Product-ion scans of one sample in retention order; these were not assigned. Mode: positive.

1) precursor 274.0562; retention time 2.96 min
112.0236 [1725] / 112.0381 [1758] / 125.0033 [2319] / 126.0121 [10000] / 127.0169 [2360] / 139.0312 [2214] / 142.0070 [4475] / 145.0751 [4739] / 156.0119 [2135] / 165.0110 [1593] / 167.0266 [9165] / 169.0192 [1864] / 173.0712 [1533] / 197.0101 [2048] / 210.0199 [2834] / 211.0168 [9946] / 218.0684 [2993] / 227.0056 [2954]

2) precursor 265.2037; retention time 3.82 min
100.0758 [145] / 131.0860 [150] / 149.0995 [158] / 159.1186 [139] / 197.1370 [139] / 198.1557 [1401] / 205.1639 [223] / 206.1719 [363] / 207.1616 [621] / 208.1687 [166] / 213.1608 [130] / 214.1708 [385] / 215.1784 [247] / 235.1744 [1277] / 244.1797 [4504] / 245.1820 [286] / 256.1997 [345] / 265.2036 [10000]

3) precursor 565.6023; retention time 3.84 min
120.0819 [1587] / 129.1027 [2901] / 130.1018 [999] / 147.1150 [1713] / 213.0863 [2236] / 217.0814 [1681] / 226.1207 [1349] / 240.1334 [1721] / 244.1245 [1364] / 245.0771 [991] / 344.1299 [1546] / 346.1252 [959] / 409.2016 [1269] / 415.1845 [1023] / 520.2674 [1110] / 548.3471 [1039] / 555.2687 [951] / 565.6052 [10000]

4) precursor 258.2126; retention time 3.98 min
100.1132 [1238] / 109.0624 [409] / 249.2088 [553] / 258.2125 [10000]

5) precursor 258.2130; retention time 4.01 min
97.0653 [355] / 98.0969 [317] / 100.1124 [1003] / 101.1179 [390] / 133.1007 [378] / 249.2056 [352] / 258.2136 [10000]

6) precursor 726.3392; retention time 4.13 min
129.1008 [3728] / 130.1030 [489] / 226.1172 [1942] / 227.0661 [804] / 240.1331 [1218] / 243.1291 [699] / 244.1306 [1484] / 258.1396 [551] / 294.1815 [878] / 344.1259 [897] / 364.1765 [482] / 415.1676 [656] / 416.1592 [544] / 536.3019 [630] / 544.2164 [767] / 545.2066 [600] / 657.2742 [760] / 726.3391 [10000]

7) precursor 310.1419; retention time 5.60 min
115.0527 [244] / 117.0677 [344] / 118.0751 [220] / 148.1114 [1919] / 310.1417 [10000]

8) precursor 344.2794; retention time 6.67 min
285.2065 [1088] / 344.2804 [10000]

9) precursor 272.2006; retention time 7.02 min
130.0614 [236] / 159.0677 [2644] / 160.0708 [576] / 168.0820 [329] / 172.0765 [623] / 184.0752 [835] / 185.0754 [477] / 186.0885 [253] / 270.1843 [919] / 272.2007 [10000]

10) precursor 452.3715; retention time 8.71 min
144.0992 [1088] / 452.3717 [10000]

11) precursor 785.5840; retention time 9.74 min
124.9992 [365] / 146.9813 [601] / 184.0728 [10000] / 185.0733 [833] / 186.0728 [399] / 576.4990 [382] / 781.5416 [824] / 782.5661 [1587] / 783.5712 [2017] / 785.5875 [1373]

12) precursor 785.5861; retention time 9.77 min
125.0001 [656] / 146.9809 [742] / 184.0724 [10000] / 185.0776 [1209] / 186.0807 [296] / 576.5117 [326] / 598.4922 [305] / 723.4725 [257] / 729.4670 [269] / 758.5489 [227] / 781.5558 [640] / 782.5635 [1945] / 783.5692 [1458] / 785.5858 [1655]

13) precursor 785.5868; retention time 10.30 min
124.9998 [244] / 146.9814 [428] / 184.0735 [10000] / 185.0756 [630] / 781.5511 [534] / 782.5622 [599] / 783.5697 [279] / 785.5866 [1818]

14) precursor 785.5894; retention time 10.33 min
125.0005 [581] / 146.9819 [521] / 184.0741 [10000] / 185.0762 [803] / 781.5555 [557] / 782.5641 [881] / 783.5727 [392] / 785.5900 [2181]

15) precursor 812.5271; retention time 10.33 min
125.0001 [479] / 146.9835 [632] / 184.0732 [10000] / 185.0778 [1740] / 780.5297 [622] / 808.5774 [1423] / 809.5850 [2773] / 810.5815 [1213]

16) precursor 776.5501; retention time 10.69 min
146.9808 [10000] / 184.0728 [5449] / 239.2431 [2142] / 575.4955 [2434] / 597.4771 [6401]

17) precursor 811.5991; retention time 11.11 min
124.9982 [714] / 146.9816 [628] / 184.0733 [10000] / 185.0737 [881] / 186.0736 [428] / 341.3148 [433] / 627.5325 [376] / 807.5699 [562] / 808.5720 [1442] / 809.5826 [1566] / 811.5969 [871]

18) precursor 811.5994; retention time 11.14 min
146.9826 [1304] / 184.0721 [10000] / 185.0745 [859] / 207.9947 [569] / 624.5012 [411] / 625.5031 [459] / 627.5221 [845] / 807.5602 [911] / 808.5763 [2991] / 809.5874 [1407] / 811.5959 [1389]

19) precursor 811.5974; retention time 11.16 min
146.9807 [1014] / 166.0572 [339] / 184.0726 [10000] / 185.0752 [553] / 207.9957 [343] / 624.4942 [336] / 627.5198 [278] / 807.5701 [1268] / 808.5729 [1305] / 809.5758 [835] / 811.5998 [1578]

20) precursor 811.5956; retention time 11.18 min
124.9970 [275] / 146.9807 [476] / 147.9821 [226] / 184.0715 [10000] / 185.0744 [599] / 603.5159 [211] / 624.4988 [331] / 627.5298 [422] / 631.4998 [221] / 806.5853 [275] / 807.5608 [1223] / 808.5708 [1954] / 809.5815 [1039] / 811.6018 [1387]

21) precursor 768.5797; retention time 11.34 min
125.0025 [384] / 184.0719 [10000] / 185.0738 [1180] / 625.5154 [286] / 627.5271 [822] / 628.5371 [556] / 629.5361 [356] / 753.6004 [233] / 766.5640 [1934] / 768.5816 [4697]

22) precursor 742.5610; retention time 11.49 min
125.0010 [452] / 146.9835 [767] / 184.0730 [10000] / 185.0754 [516] / 537.4789 [440] / 538.4861 [391] / 603.5368 [1428] / 604.5236 [702] / 740.5207 [391] / 742.5668 [1537]

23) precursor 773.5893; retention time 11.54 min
124.9962 [401] / 184.0719 [10000] / 185.0756 [2245] / 186.0813 [355] / 742.5114 [325] / 769.5889 [4365] / 770.5955 [2451] / 771.6010 [886]

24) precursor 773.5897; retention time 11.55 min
124.9991 [739] / 184.0726 [10000] / 185.0742 [1677] / 186.0772 [845] / 628.5368 [206] / 769.5889 [3159] / 770.5956 [2129] / 771.5930 [743]

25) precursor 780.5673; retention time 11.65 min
124.9985 [348] / 146.9808 [321] / 184.0734 [10000] / 185.0772 [228] / 778.5417 [1078]

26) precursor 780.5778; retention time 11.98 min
125.0014 [538] / 184.0741 [10000] / 186.0775 [297] / 361.2747 [419] / 387.2814 [451] / 390.2860 [348] / 484.2857 [392] / 637.5620 [455] / 778.5489 [1606] / 780.5829 [1124]

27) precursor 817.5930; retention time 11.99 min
184.0740 [10000] / 185.0764 [448] / 337.2741 [1295] / 338.2820 [432] / 363.2936 [776] / 364.2939 [530] / 433.2470 [453] / 611.5391 [486] / 629.5526 [814] / 813.6909 [814] / 814.6848 [596] / 815.4801 [661] / 815.6956 [541] / 817.5948 [2000]

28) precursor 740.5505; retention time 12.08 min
98.9862 [552] / 124.9983 [494] / 146.9790 [406] / 184.0717 [10000] / 185.0761 [481] / 548.4828 [402] / 597.4831 [437] / 736.5554 [397] / 738.4983 [640]

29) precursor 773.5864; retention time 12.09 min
124.9971 [388] / 164.0083 [219] / 184.0720 [10000] / 185.0731 [777] / 637.5563 [217] / 769.5844 [617] / 770.5989 [1719] / 771.6028 [1056] / 773.5869 [1332]

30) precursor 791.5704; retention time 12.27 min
104.1082 [277] / 125.0025 [378] / 135.1157 [424] / 184.0742 [10000] / 185.0863 [259] / 265.2562 [375] / 314.2800 [368] / 337.2768 [3179] / 338.2783 [739] / 339.2905 [3008] / 340.2939 [662] / 361.2713 [322] / 459.2523 [434] / 599.5001 [1218] / 600.5112 [634] / 601.5150 [501] / 605.5540 [434] / 788.6150 [326]

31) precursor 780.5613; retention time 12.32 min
146.9799 [583] / 184.0745 [10000] / 185.0767 [620] / 392.2916 [529] / 756.5557 [487] / 778.5771 [752] / 780.5623 [6201]

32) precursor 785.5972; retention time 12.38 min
164.0125 [578] / 184.0744 [10000] / 185.0723 [1150] / 239.2406 [846] / 313.2780 [1395] / 599.5040 [4773] / 600.5030 [1128] / 734.5765 [535] / 757.5527 [637] / 781.5424 [1207] / 782.5814 [2112] / 783.5582 [1259] / 785.5911 [1244]

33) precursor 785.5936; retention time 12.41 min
121.1024 [844] / 125.0008 [566] / 184.0741 [10000] / 185.0778 [833] / 313.2755 [1704] / 599.5104 [3171] / 600.5079 [1144] / 601.5089 [439] / 604.5435 [455] / 781.5520 [616] / 782.5721 [2377] / 783.5704 [1555] / 785.5868 [938]

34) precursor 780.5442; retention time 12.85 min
124.9995 [779] / 146.9810 [591] / 184.0708 [10000] / 185.0720 [581] / 526.3155 [296] / 599.4958 [393] / 723.4753 [257] / 780.5443 [2944]

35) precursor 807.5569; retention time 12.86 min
124.9974 [332] / 166.0588 [246] / 184.0707 [10000] / 185.0738 [904]

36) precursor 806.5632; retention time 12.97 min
184.0725 [10000] / 806.5541 [397]

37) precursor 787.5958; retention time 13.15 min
124.9962 [567] / 184.0712 [10000] / 185.0750 [1243] / 264.2610 [682] / 339.2906 [435] / 599.4904 [1013] / 601.5088 [1569] / 649.5087 [1149] / 650.5009 [897] / 782.5319 [572] / 783.5644 [1023] / 784.5596 [667] / 785.5340 [509] / 787.5979 [1863]

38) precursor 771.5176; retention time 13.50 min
124.9985 [1062] / 184.0745 [10000] / 185.0758 [1462] / 195.0044 [5439] / 196.0089 [524] / 265.2516 [704] / 415.2158 [773] / 577.5346 [524] / 578.5175 [2317] / 579.5263 [1131] / 756.5490 [793] / 769.5811 [834] / 771.5203 [2903]

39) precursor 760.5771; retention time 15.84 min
124.9983 [288] / 184.0721 [10000] / 185.0736 [634] / 756.5405 [238] / 757.5497 [246] / 760.5771 [3369]

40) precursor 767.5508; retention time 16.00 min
124.9984 [682] / 184.0722 [10000] / 185.0760 [576] / 186.0758 [457] / 577.5103 [991] / 578.5095 [641] / 625.5176 [955] / 626.5062 [641] / 756.5516 [647] / 757.5613 [481] / 763.5885 [831] / 764.5620 [1418] / 765.5648 [1009] / 767.5544 [653]

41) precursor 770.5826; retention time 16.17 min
184.0725 [10000] / 185.0754 [865] / 756.5458 [797] / 767.5587 [664] / 768.4714 [404] / 768.5228 [749] / 770.5828 [2411]

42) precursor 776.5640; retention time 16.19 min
104.1066 [874] / 125.0009 [775] / 184.0732 [10000] / 387.2937 [616] / 390.2749 [881] / 573.4749 [517] / 772.5186 [510] / 773.5075 [596] / 774.5303 [729] / 774.6371 [1053] / 776.5544 [762]

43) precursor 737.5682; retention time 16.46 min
124.9972 [500] / 184.0723 [10000] / 185.0770 [1010] / 186.0744 [434] / 733.5583 [825] / 734.5624 [3682] / 735.5674 [2683] / 737.5587 [245]

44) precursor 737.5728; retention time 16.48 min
124.9993 [482] / 184.0720 [10000] / 185.0742 [1091] / 186.0761 [289] / 733.5598 [789] / 734.5627 [3489] / 735.5687 [2283]

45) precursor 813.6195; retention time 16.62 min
124.9997 [285] / 184.0730 [10000] / 185.0766 [1461] / 186.0771 [580] / 207.9931 [304] / 808.6009 [351] / 809.5910 [1865] / 810.5920 [3289] / 811.5944 [1554] / 813.6202 [484]

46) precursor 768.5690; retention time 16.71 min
146.9799 [626] / 184.0732 [10000] / 185.0753 [673] / 577.5102 [899] / 579.5322 [546] / 627.5346 [753] / 628.5377 [599] / 706.5518 [513] / 754.5414 [499] / 757.5469 [659] / 766.5646 [1152] / 768.5789 [679]

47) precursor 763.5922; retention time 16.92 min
125.0013 [583] / 184.0740 [10000] / 185.0764 [1062] / 186.0799 [314] / 759.5739 [785] / 760.5831 [2678] / 761.5896 [2314] / 763.6006 [218]

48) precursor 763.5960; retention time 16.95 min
98.9855 [204] / 125.0006 [585] / 184.0737 [10000] / 185.0773 [841] / 186.0772 [367] / 706.5325 [379] / 759.5670 [818] / 760.5869 [4011] / 761.5886 [2693]

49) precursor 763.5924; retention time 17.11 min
98.9837 [203] / 124.9996 [407] / 184.0724 [10000] / 185.0754 [1262] / 186.0777 [513] / 759.5714 [1735] / 760.5764 [2773] / 761.5873 [1686]

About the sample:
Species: Homo sapiens
Acquired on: maXis
Clinical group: cystic fibrosis
Material: lung tissue
Extract: ethyl acetate:methanol:water 2:2:1
Data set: Cystic Fibrosis Human lung tissue
